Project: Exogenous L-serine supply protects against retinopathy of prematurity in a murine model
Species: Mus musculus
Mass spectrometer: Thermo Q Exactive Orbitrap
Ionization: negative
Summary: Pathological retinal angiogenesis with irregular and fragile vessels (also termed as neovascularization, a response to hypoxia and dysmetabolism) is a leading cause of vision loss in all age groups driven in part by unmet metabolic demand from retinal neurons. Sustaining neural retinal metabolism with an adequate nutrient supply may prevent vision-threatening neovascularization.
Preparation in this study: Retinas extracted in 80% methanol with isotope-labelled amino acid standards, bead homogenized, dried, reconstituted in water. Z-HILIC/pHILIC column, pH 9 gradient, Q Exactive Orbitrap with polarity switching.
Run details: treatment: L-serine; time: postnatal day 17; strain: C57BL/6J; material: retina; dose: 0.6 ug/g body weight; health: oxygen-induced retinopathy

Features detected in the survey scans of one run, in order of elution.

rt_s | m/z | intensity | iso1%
226 | 153.065 | 1.4e4 | -
228 | 192.032 | 4.2e4 | -
228 | 148.069 | 2.0e4 | -
228 | 212.833 | 2.0e4 | -
228 | 231.904 | 1.9e4 | -
229 | 750.542 | 2.7e4 | 56
229 | 221.912 | 2.1e4 | -
230 | 208.061 | 1.2e4 | -
231 | 89.013 | 9.5e4 | -
231 | 174.077 | 8.2e4 | -
231 | 172.050 | 3.5e4 | -
231 | 181.050 | 3.4e4 | -
231 | 267.099 | 2.5e4 | -
231 | 222.077 | 2.4e4 | -
231 | 129.044 | 2.2e4 | -
231 | 141.019 | 2.1e4 | -
231 | 244.083 | 1.9e4 | -
231 | 84.715 | 1.9e4 | -
231 | 241.119 | 1.5e4 | -
231 | 173.057 | 1.5e4 | -
231 | 276.099 | 1.4e4 | -
231 | 259.094 | 1.2e4 | -
231 | 78.356 | 1.2e4 | -
232 | 98.035 | 4.1e4 | -
232 | 131.060 | 2.4e4 | -
232 | 194.972 | 1.5e4 | -
232 | 143.081 | 1.2e4 | -
234 | 107.015 | 4.3e4 | -
234 | 123.038 | 1.7e4 | -
234 | 214.831 | 1.2e4 | -
234 | 109.019 | 1.2e4 | -
235 | 114.018 | 2.4e4 | -
235 | 822.583 | 2.0e4 | -
235 | 128.016 | 2.0e4 | -
235 | 256.094 | 1.5e4 | -
235 | 163.111 | 1.2e4 | -
236 | 157.085 | 1.6e4 | -
236 | 144.017 | 1.5e4 | -
236 | 111.038 | 1.2e4 | -
236 | 353.965 | 1.2e4 | -
239 | 74.989 | 3.6e4 | -
239 | 92.020 | 1.5e4 | -
239 | 271.093 | 1.2e4 | -
241 | 106.020 | 1.0e5 | -
243 | 93.000 | 1.7e4 | -
243 | 93.018 | 1.4e4 | -
243 | 252.072 | 1.3e4 | -
245 | 134.046 | 3.5e4 | -
245 | 305.918 | 2.6e4 | -
245 | 282.251 | 2.2e4 | -
247 | 220.063 | 2.5e4 | -
248 | 131.070 | 7.2e4 | -
248 | 107.015 | 2.9e4 | -
248 | 115.039 | 2.2e4 | -
248 | 267.232 | 1.4e4 | -
249 | 248.957 | 4.3e4 | -
249 | 99.007 | 1.7e4 | -
249 | 105.032 | 1.4e4 | -
251 | 211.020 | 2.0e4 | -
251 | 250.956 | 1.4e4 | -
251 | 144.018 | 1.2e4 | -
253 | 106.020 | 9.1e4 | -
253 | 99.001 | 1.3e4 | -
255 | 164.037 | 3.1e4 | -
256 | 94.963 | 1.7e4 | -
256 | 191.075 | 1.3e4 | -
257 | 216.985 | 6.7e4 | -
257 | 124.990 | 6.5e4 | -
257 | 146.043 | 5.5e4 | -
257 | 162.980 | 3.0e4 | -
257 | 208.009 | 2.6e4 | -
257 | 181.973 | 2.4e4 | -
257 | 115.050 | 2.2e4 | -
257 | 94.996 | 2.0e4 | -
257 | 135.969 | 1.7e4 | -
257 | 99.055 | 1.7e4 | -
257 | 128.052 | 1.7e4 | -
257 | 84.717 | 1.5e4 | -
257 | 150.996 | 1.4e4 | -
257 | 147.074 | 1.3e4 | -
257 | 365.980 | 1.2e4 | -
257 | 143.081 | 1.2e4 | -
258 | 96.959 | 4.2e4 | -
258 | 126.066 | 1.6e4 | -
260 | 165.040 | 2.0e4 | -
260 | 94.003 | 1.9e4 | -
260 | 93.027 | 1.7e4 | -
260 | 74.023 | 1.2e4 | -
261 | 135.018 | 1.9e4 | -
262 | 194.010 | 6.8e4 | -
262 | 153.980 | 3.2e4 | -
262 | 120.043 | 2.4e4 | -
262 | 257.238 | 1.8e4 | -
262 | 136.014 | 1.5e4 | -
262 | 193.014 | 1.4e4 | -
262 | 83.010 | 1.2e4 | -
262 | 103.029 | 1.2e4 | -
264 | 134.046 | 4.4e4 | -
264 | 218.983 | 3.2e4 | -
264 | 214.091 | 1.7e4 | -
